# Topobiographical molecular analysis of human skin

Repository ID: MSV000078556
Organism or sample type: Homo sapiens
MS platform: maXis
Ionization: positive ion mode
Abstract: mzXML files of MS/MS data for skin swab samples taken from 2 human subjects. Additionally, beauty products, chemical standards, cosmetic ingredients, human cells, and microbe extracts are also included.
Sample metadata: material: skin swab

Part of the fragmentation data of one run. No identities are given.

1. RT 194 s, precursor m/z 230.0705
230.0689 90
214.1608 5
213.1598 4
212.0988 15
211.0942 59
210.1637 5
207.0518 6
197.0157 5
179.0012 8
160.9889 5
150.0620 21
149.0585 100
106.0353 7
105.0321 62

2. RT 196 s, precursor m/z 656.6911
656.6853 100
653.8907 8
577.7542 7
574.7288 7
459.2525 8
401.2263 8
365.1403 8
343.1033 18
325.1901 7
267.1597 10
201.0856 7
185.1610 8
181.0471 15
132.1041 8

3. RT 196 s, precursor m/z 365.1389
365.1345 100
363.1758 5
308.1507 2
298.0853 2
205.1431 2
195.1035 3
192.0770 2
185.1134 3
183.1494 2
181.0852 2
177.0890 2
165.0794 3
156.1382 2
109.0622 2

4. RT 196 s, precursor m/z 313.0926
311.1761 12
279.1906 13
263.0375 9
259.1717 8
253.1251 11
238.1495 8
217.1582 11
177.0867 24
163.0744 8
153.0670 8
151.0383 13
149.0586 100
141.0920 9
105.0323 42

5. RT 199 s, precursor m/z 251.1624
251.1609 100
232.0832 6
225.0917 6
213.1067 6
203.1037 5
197.0102 8
193.0814 6
176.1142 5
175.1499 6
169.0651 5
154.0536 6
147.0818 7
145.0963 8
131.0883 7

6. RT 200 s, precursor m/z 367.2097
367.2082 44
365.1944 12
365.1356 100
309.1631 8
251.1242 10
243.1011 3
185.1153 4

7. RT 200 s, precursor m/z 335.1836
335.1809 100
324.2135 22
315.1492 20
281.1798 21
280.0242 20
279.1200 29
272.0801 19
221.0812 19
194.0717 22
180.0407 22
151.0635 28
150.0631 31
134.0389 18
117.0388 19

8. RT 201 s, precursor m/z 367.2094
367.2059 29
365.1920 14
365.1343 100
328.2064 3
309.1645 6
251.1270 10
187.0053 3
185.1142 4

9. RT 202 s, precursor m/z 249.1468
249.1459 100
247.1269 11
231.1028 11
214.0800 10
209.0657 15
204.1363 10
197.0520 11
187.0977 10
170.0903 10
155.1065 11
154.9604 10
149.0971 11
143.0672 19
117.0900 11

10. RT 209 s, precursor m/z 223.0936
223.0918 100
221.1210 7
207.1358 8
205.1215 7
197.0167 5
185.0989 5
163.0753 6
145.0634 5
140.0596 6
131.0815 6
127.0768 5
107.0473 5
107.0185 5
95.0476 5

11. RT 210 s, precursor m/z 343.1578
341.1172 7
327.0739 8
307.1827 8
291.1953 9
247.1676 7
229.1244 7
227.1216 9
181.0478 7
164.0759 14
163.0750 100
155.1042 12
137.0945 7
109.0983 7
105.0331 41

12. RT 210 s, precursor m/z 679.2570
582.2375 9
435.5081 8
384.2022 8
367.2071 8
366.1344 27
365.1939 8
365.1357 100
338.1042 13
337.1029 70
335.1828 13
313.1546 9
181.0464 12
138.0598 8
118.0670 8

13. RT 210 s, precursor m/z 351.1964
349.1951 100
291.2021 41
286.1623 44
274.0742 37
247.0801 39
225.1133 42
207.1171 44
200.0130 39
189.0936 52
187.1086 42
154.1300 37
152.0122 41
107.0853 36
91.0549 44

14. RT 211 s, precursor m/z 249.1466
249.1448 100
247.0850 5
242.1206 6
231.1058 5
230.1275 6
220.1113 6
211.0625 10
188.1570 5
181.0637 5
174.0779 6
172.0874 5
155.0767 5
137.0291 6
116.0643 6

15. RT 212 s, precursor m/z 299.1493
263.1620 8
257.2454 6
249.0746 6
229.0731 7
209.1087 7
193.1696 7
182.0736 6
177.0897 36
150.0656 8
149.0577 100
139.0707 6
123.0434 6
112.0851 6
105.0325 27

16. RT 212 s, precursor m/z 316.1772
314.1680 5
295.1097 4
291.0459 4
288.1667 4
255.0211 4
203.0979 5
178.0900 13
177.0898 29
151.1114 4
150.0602 9
149.0582 100
146.0803 4
106.0374 5
105.0329 39

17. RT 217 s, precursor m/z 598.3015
598.2963 100
595.3445 9
575.6772 8
575.0477 8
520.7786 10
442.1633 10
404.1826 8
381.2237 11
353.2054 9
263.0880 8
184.0728 69
156.0612 8
124.9977 12
121.0319 10

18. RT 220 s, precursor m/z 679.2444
632.3710 7
555.4981 6
482.0981 7
467.7960 7
367.1420 7
366.1408 27
365.1991 9
365.1347 100
362.3531 6
337.1027 59
312.1316 7
167.0701 6
166.0896 7
131.0814 9

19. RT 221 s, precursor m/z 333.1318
333.1298 84
279.1932 20
261.1837 5
258.1230 5
243.1757 6
201.1015 6
157.0837 8
152.1005 5
151.0652 7
150.0628 21
149.0590 100
109.0643 5
106.0335 8
105.0333 15

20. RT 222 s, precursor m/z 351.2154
351.2121 100
349.1945 13
349.1581 7
315.1950 5
312.0263 3
305.0907 4
248.0812 3
195.0950 6
193.1007 4
177.0859 4
162.1322 3
155.1090 4
144.0857 3
123.0780 3

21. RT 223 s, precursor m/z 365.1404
363.2147 21
317.1145 14
308.7793 16
293.1154 14
273.1666 23
267.1518 18
251.0838 14
243.0945 22
225.0917 23
201.1097 31
195.0979 100
139.0426 16
123.0386 15
91.0583 14

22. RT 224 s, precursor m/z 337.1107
335.1808 100
303.2321 6
303.1456 7
295.0655 7
255.1552 9
238.0912 6
199.0862 7
198.0328 7
194.0494 7
166.0951 7
149.0486 7
137.0360 11
97.0662 7
93.0693 6

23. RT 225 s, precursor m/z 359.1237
359.1190 52
325.1950 4
321.2026 4
305.2064 6
278.1359 4
226.0682 5
213.0922 5
199.0918 5
195.1061 6
164.0780 6
163.0748 100
127.1126 5
123.0460 4
105.0324 32

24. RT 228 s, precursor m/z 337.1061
337.1024 100
335.1810 87
321.2063 3
319.1870 4
277.0630 3
257.1881 3
255.9843 3
251.1375 3
238.1128 3
199.1480 3
194.1215 3
191.0837 3
179.1082 3
143.0804 3

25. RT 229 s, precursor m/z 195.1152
193.0924 4
178.0930 3
177.0873 6
125.0366 4
124.0456 4
123.0431 14
106.0361 10
105.0329 100

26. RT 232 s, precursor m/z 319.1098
317.1379 18
307.0560 20
267.0302 40
222.0629 19
212.9783 20
206.9696 20
195.1008 69
194.9729 18
178.9964 39
178.0921 28
177.0883 55
150.0605 34
123.0430 21
105.0317 100

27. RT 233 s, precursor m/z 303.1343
271.1626 9
267.1995 12
255.0921 13
254.0924 15
253.0909 37
235.0774 26
222.0921 13
216.0890 17
215.0909 100
214.0830 8
207.0783 16
205.0817 9
170.9991 9
105.0325 8

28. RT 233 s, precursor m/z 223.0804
223.0798 100
215.0528 7
214.0735 8
207.1385 6
200.0861 6
197.0086 24
196.0625 13
179.0016 16
160.9907 16
145.0514 6
135.1182 6
132.0940 6
107.0843 6
105.0319 23

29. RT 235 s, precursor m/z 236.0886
236.0879 10
232.0832 11
224.0789 7
223.0797 46
218.0868 6
217.0805 7
215.0233 12
197.0112 10
196.0529 10
180.0093 8
179.0005 12
163.0742 100
160.9894 10
105.0331 47

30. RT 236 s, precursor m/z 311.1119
309.2042 6
275.1998 6
269.0709 7
232.0824 41
225.0759 9
224.0822 6
223.0789 100
215.0209 10
214.0753 17
197.0110 15
196.0552 6
178.9989 15
160.9906 15
105.0328 17

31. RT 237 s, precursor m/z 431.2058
331.1494 6
267.0955 3
255.1180 4
238.1094 20
237.1089 100
227.1217 5
218.0827 4
217.0819 18

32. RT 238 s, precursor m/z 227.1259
227.1239 100
209.1514 7
209.0543 5
207.1329 10
189.1320 7
179.0067 5
173.1454 5
149.0605 10
133.0968 4
127.0701 4
121.0971 5
109.1004 5
105.0320 20
99.0804 4

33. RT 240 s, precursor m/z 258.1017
258.1004 45
245.0946 6
240.1308 10
239.1262 41
236.0883 3
217.0795 5
215.0221 3
178.9998 3
164.0783 19
163.0744 100
106.0360 4
105.0324 41

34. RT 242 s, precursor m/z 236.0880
234.0795 7
232.0844 15
223.0794 51
215.0216 10
214.0753 6
201.1618 4
198.0161 4
197.0082 11
192.1763 6
178.9996 11
163.0745 100
123.0438 4
105.0324 47
93.0712 4

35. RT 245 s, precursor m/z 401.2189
401.2157 100
399.1085 11
383.1982 14
245.1347 13
227.1275 44
226.0832 14
217.1424 12
213.1114 17
189.1118 13
175.0915 12
171.1012 12
157.0830 15
125.0944 14
105.0322 16

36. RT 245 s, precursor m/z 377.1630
375.1863 5
375.1501 4
295.0832 9
277.0749 6
260.0996 4
259.1027 10
258.1000 100
215.0185 5
213.1648 4
198.0122 4
197.0109 6
178.9986 6
173.0499 5
160.9883 5

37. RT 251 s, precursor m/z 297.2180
295.1929 5
281.2134 8
280.2079 19
279.2047 98
264.1697 5
258.2510 6
215.0169 5
213.1194 5
196.1497 14
195.1482 100
178.1199 11
178.1017 9
177.0885 44
105.0308 9

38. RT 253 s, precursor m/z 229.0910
229.0891 100
227.1633 6
223.0266 4
209.1487 7
203.0214 6
202.0647 9
193.0635 6
185.0117 15
167.0025 7
159.0299 5
147.0354 5
117.0238 4
109.0976 6
105.0308 6

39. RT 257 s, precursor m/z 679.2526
585.3632 9
483.2501 8
430.2385 8
366.1376 26
365.1341 100
354.0191 7
347.2140 9
338.1089 29
337.2108 7
337.1024 70
309.1428 7
257.0829 7
251.1501 9
103.0525 7

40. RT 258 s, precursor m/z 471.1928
471.1889 100
437.2983 10
297.0594 15
279.0585 13
263.0752 9
261.1086 18
245.0698 17
228.1314 12
228.0621 13
227.0592 11
213.1083 17
209.0507 19
188.0917 10
179.0006 10

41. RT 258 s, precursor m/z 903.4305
903.4196 14
475.1792 6
472.1929 22
471.1898 100
319.1047 6
301.0951 30
283.0839 15
263.0765 12
245.0688 13
228.0596 6
227.1300 5
227.0571 18
210.0500 6
209.0461 8

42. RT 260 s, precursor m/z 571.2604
571.2532 15
569.3150 12
527.2414 12
397.1752 12
396.1758 33
395.1714 100
377.1618 27
337.1049 21
237.0996 21
219.0866 21
215.0213 14
197.0106 15
179.0002 20
160.9880 38

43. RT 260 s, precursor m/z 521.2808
519.3079 15
519.2947 10
413.1807 13
396.1708 21
395.1728 100
377.1606 37
238.1035 7
237.0985 12
219.0886 9
215.0187 11
197.0083 10
183.0686 15
178.9988 11
160.9905 13

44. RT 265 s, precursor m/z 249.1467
249.1453 100
247.1646 5
247.1276 27
237.0587 4
230.1067 7
216.1008 5
213.1213 4
204.0967 4
183.1189 5
173.0318 6
152.0638 5
149.0656 5
137.9641 4
123.0813 5

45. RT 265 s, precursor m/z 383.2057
383.2030 100
381.2592 5
304.1019 4
295.2262 4
288.0986 12
278.1212 3
216.0920 4
183.1028 3
181.0746 3
145.0983 3
143.1589 3
127.1082 3
107.0864 4
105.0349 3

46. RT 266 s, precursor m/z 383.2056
383.2016 100
381.2706 6
381.2254 9
327.0944 4
288.1006 14
261.0766 8
247.1833 4
189.0418 5
183.0974 6
153.0189 4
129.0703 5
111.0499 5
105.0351 8
96.0952 5

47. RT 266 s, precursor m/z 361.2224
271.1465 6
254.0793 5
253.0915 6
184.1409 5
183.1008 5
165.0810 6
164.0788 11
163.0743 100
157.1212 5
155.1103 5
147.1180 5
143.1065 11
106.0328 5
105.0329 44

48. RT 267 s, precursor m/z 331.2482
277.2127 7
244.1171 7
209.0632 6
205.1118 6
193.1173 7
180.0940 6
177.0915 12
176.0509 7
149.0580 100
137.0944 6
129.0544 10
111.0403 7
105.0326 24
101.0572 6

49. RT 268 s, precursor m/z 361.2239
343.2139 6
321.1099 8
273.1569 6
272.1544 7
271.1534 18
214.0656 4
201.1105 17
183.1055 5
164.0775 13
163.0743 100
144.1087 8
143.1060 80
106.0372 5
105.0325 47

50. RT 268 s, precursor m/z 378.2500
343.2089 10
321.0994 6
273.1664 6
272.1498 8
271.1533 46
269.0617 5
257.1434 5
209.1204 5
201.1109 17
183.1431 6
177.0920 6
143.1055 100
111.0455 5
105.0322 8

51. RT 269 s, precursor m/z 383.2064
383.2031 100
381.2656 5
381.2209 4
381.1762 5
367.2022 5
363.2065 4
345.2344 4
289.1465 4
219.1371 4
203.0669 3
198.1896 3
157.0938 4
127.0723 4
109.1017 4

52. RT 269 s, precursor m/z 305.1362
305.1346 100
295.1566 8
257.9826 7
225.1574 7
217.0839 7
212.0921 9
211.0915 9
207.1013 8
203.1462 8
201.1139 12
192.1047 7
165.1280 7
122.0336 8
111.0457 7

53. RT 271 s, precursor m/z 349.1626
349.1608 100
322.0440 6
312.2229 10
297.1833 11
290.1446 8
264.1306 6
245.0623 6
227.1240 16
218.9861 6
203.1037 7
183.0985 6
164.1025 6
162.0714 7
105.0310 10

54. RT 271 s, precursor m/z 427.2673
427.2631 100
425.2124 64
395.2724 20
394.2692 9
377.2728 11
373.2846 11
322.2046 8
283.1099 8
241.0947 10
195.1394 14
189.0499 8
151.0773 8
127.1126 11
109.0643 8

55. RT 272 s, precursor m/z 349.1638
347.1861 59
346.6844 20
313.2215 20
295.2218 25
293.1732 19
203.1377 19
181.1253 28
178.0930 48
177.0890 100
171.1057 21
127.0544 18
125.0966 18
123.0404 18
105.0315 50

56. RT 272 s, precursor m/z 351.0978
351.0943 100
349.1957 6
349.1592 4
349.0634 2
317.2136 2
274.1203 2
178.0914 2
178.0428 2
177.0902 19
148.0841 2
147.0817 2
123.0390 2
122.0577 2
105.0328 8

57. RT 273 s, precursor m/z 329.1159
309.2160 7
289.1362 7
286.2802 9
272.1456 7
267.0239 7
227.1335 7
201.1110 9
178.0945 17
177.0903 100
168.0589 7
149.0587 56
137.0594 7
106.0363 7
105.0325 36

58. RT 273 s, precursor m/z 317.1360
317.1335 100
315.1645 14
267.0272 8
261.1760 12
229.0853 10
221.1158 8
218.1249 8
199.1030 8
195.1032 10
178.0912 10
177.0905 59
150.0600 13
149.0582 75
105.0331 41

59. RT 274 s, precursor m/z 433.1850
433.1818 100
431.2424 2
417.2262 2
400.2552 2
399.2330 6
395.2357 6
393.1287 3
379.2376 2
257.0636 3
256.1560 2
245.1360 12
229.1440 7
227.1265 5
163.0727 3

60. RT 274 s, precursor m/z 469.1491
469.1460 100
466.2506 8
451.2987 6
336.1052 5
315.0820 5
293.2310 5
263.1654 7
261.1471 5
261.1066 8
259.1506 5
255.1610 7
183.0946 7
119.0910 6
105.0389 5

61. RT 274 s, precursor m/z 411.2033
409.2148 15
363.1998 12
357.2389 16
287.0449 13
273.1668 25
218.0846 19
217.0820 100
201.1097 19
194.0895 15
193.0862 92
125.0933 14
122.0360 13
121.0264 34
105.0335 13

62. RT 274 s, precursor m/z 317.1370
317.1375 22
297.0593 12
222.0743 10
198.1084 9
192.1460 11
178.0925 13
177.0894 37
173.1270 10
166.0951 10
160.9949 9
155.1030 16
150.0636 29
149.0573 100
105.0316 47

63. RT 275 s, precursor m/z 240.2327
240.2303 100
233.0989 6
221.2219 6
220.1410 5
218.1074 5
207.0955 5
183.1834 4
164.0773 17
163.1184 4
163.0750 49
159.0685 4
123.1144 4
106.0377 10
105.0315 32

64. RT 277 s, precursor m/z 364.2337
352.6699 5
329.2377 9
329.1938 10
275.0880 14
274.1794 6
273.1672 11
251.0443 20
202.1125 9
201.1098 24
164.0785 7
163.0715 13
147.0971 6
130.0910 12
129.0899 100

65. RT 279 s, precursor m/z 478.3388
478.3378 24
476.2831 47
475.2797 100
404.2227 14
403.2189 26
402.2183 10
273.1652 14
256.1594 13
255.1603 10
203.1141 21
202.1090 16
201.1114 9
184.1034 10
107.0831 9

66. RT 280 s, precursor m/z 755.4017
511.7591 3
511.2603 13
510.7600 38
510.2585 71
457.1740 4
266.1206 6
265.1194 100
229.0897 13

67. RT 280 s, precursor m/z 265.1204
265.1187 100
257.0681 5
229.0906 12
221.0330 3
203.0212 5
185.0113 4
166.9998 4
165.0435 1
159.0305 2
147.0304 4
141.0205 3
139.0049 1
129.0204 2
111.0426 2

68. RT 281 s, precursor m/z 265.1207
265.1183 100
263.1074 4
257.0660 10
238.0883 4
229.0904 14
205.0806 4
203.0202 9
185.0110 13
167.0014 7
165.0452 6
129.0226 3
124.0759 3
115.0407 3
111.0437 5

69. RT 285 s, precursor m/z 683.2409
683.2355 100
380.1079 11
379.1036 30
365.1325 16
362.1050 12
361.1013 45
345.1292 28
275.0759 13
257.0671 10
239.0574 17
197.0112 10
185.0105 16
178.9996 11
141.0207 13

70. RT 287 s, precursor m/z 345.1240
295.2243 6
291.2090 6
267.1801 6
177.0896 9
164.0732 7
163.1032 6
163.0744 100
159.0008 6
155.0725 6
123.0438 6
123.0107 8
107.0473 6
105.0322 49
99.0823 6

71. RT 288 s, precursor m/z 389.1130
389.1104 100
387.1756 41
333.1994 8
289.2061 8
285.1107 7
279.1001 7
274.0275 15
273.0262 33
220.1794 7
194.1160 7
177.0905 11
173.1298 9
157.1237 7
105.0332 8

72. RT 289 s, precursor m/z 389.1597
389.1556 100
387.1754 55
372.8701 7
285.1409 10
275.0957 10
273.0275 8
261.2276 6
251.0419 13
243.1600 7
240.2097 6
201.1112 7
177.0909 12
131.1066 6
105.0312 7

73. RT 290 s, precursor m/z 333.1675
333.1673 52
331.1920 6
316.2812 9
298.2712 6
279.2322 9
239.1068 5
223.0919 9
177.0918 4
150.0618 7
149.0584 100
127.1127 4
121.0299 4
113.0936 5
105.0318 24

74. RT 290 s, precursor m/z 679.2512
677.4286 15
676.3520 11
366.1384 36
365.1349 100
338.1009 10
337.1025 66
336.2188 14
335.2205 21
288.2854 10
229.0735 11
227.1262 15
195.1006 9
179.0019 10
151.0798 8

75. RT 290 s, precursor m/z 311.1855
311.1861 23
309.2069 26
293.2076 15
276.1986 13
275.2014 31
255.1215 36
238.1146 16
237.1097 100
209.1164 82
187.0489 11
177.0913 35
165.0285 10
161.0918 13
125.0945 10

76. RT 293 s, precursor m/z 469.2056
469.2017 100
409.1794 33
349.1611 11
311.6790 11
299.1485 9
294.2502 9
261.1329 38
261.1028 11
177.0913 46
167.1037 8
155.0671 15
119.0845 13
117.0710 8
105.0329 18

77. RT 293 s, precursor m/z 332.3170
332.3141 64
315.2411 5
315.2094 8
298.2092 5
294.2740 8
279.2289 7
223.1068 5
206.1126 5
150.0621 7
149.0582 100
113.0937 5
106.0336 5
105.0312 22
98.9815 6

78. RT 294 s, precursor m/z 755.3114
755.3092 100
739.4291 11
516.2838 11
474.7280 12
470.8028 12
457.8609 11
365.1339 11
183.1244 10
177.0972 13
155.0918 18
145.0982 11
128.0612 14
109.0976 11
95.0872 13

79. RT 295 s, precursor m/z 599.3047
599.2994 100
597.3676 11
581.3566 13
577.5240 13
565.3259 10
403.2484 10
365.1320 22
283.0768 9
245.9504 9
227.1278 11
227.0570 11
183.0329 12
143.0937 11
125.0967 14

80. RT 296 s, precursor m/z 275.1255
275.1220 100
267.1347 5
256.2621 24
244.1235 5
239.2525 5
226.2537 5
203.1752 6
177.0892 9
129.0613 5
123.1189 5
115.0706 6
111.0835 6
111.0416 5
105.0338 15

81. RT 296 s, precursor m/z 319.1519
319.1501 100
303.1570 3
279.0571 4
260.1031 6
259.0926 11
198.1170 3
197.0088 3
189.1102 6
177.0902 3
165.1228 3
163.1312 3
133.1038 4
103.0516 3
95.0864 3

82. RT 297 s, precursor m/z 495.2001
457.1421 4
399.7068 5
369.2244 4
353.1382 4
341.0977 6
265.1076 4
261.1087 15
260.0958 16
259.0938 100
209.1492 6
195.0590 4
167.1088 4
149.0595 4
137.0595 5

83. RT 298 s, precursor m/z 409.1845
409.1825 100
407.2376 11
398.1225 8
377.2556 15
311.1491 8
290.1658 20
248.0970 10
247.0865 9
218.0869 14
217.0839 21
209.1275 10
191.0893 9
148.1761 8
105.0308 10

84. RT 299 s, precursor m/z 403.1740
403.1729 100
401.2155 11
330.1580 2
329.1561 2
273.1772 3
255.1583 4
202.1141 4
201.1111 30
183.1003 6
163.0741 6
129.0532 4
111.0436 8
105.0326 6
101.0587 4

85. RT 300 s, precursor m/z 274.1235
274.1213 100
257.0670 6
255.1039 6
254.0963 5
228.0925 7
226.0832 5
211.0714 5
168.0780 7
167.0717 13
166.0654 5
153.0570 6
141.0696 10
125.0389 5
115.0556 7

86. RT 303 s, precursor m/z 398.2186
364.1814 14
363.1802 41
302.1530 7
285.0872 7
274.1665 7
259.1521 23
209.1118 7
201.1091 18
197.0856 6
196.1183 6
178.0936 9
177.0896 100
109.0664 8
105.0310 22

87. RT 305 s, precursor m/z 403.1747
403.1702 100
401.2147 43
379.2467 4
308.1228 5
303.1283 4
297.1422 5
221.1095 4
220.1085 5
201.1113 14
183.1015 7
163.0734 8
142.9995 4
111.0459 4
105.0355 7

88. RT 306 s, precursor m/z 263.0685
263.0653 24
261.1760 8
261.1073 100
243.1343 5
242.1269 6
234.1016 5
212.1123 5
208.1267 5
205.0804 6
160.9899 6
151.1188 5
130.9904 6
123.0790 5
107.0452 5

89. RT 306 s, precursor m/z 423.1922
423.1971 100
421.2535 4
421.1789 19
335.1581 3
310.1362 3
307.1464 3
306.1541 3
272.1259 3
266.0988 3
263.1009 4
251.0431 5
249.1469 3
177.0901 7
117.0001 3

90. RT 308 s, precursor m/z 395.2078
295.1169 6
273.1683 19
235.2073 5
227.1277 9
221.1599 5
221.1126 6
215.1316 6
201.1124 14
178.0935 12
177.0893 100
123.0426 7
111.0452 7
106.0350 7
105.0317 26

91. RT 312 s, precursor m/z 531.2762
531.2747 23
411.1805 14
401.2116 29
397.2040 17
263.1295 23
243.1024 12
241.1875 11
235.1524 11
133.0637 16
132.0997 17
130.1620 10
120.0867 37
119.0847 100
111.0436 15
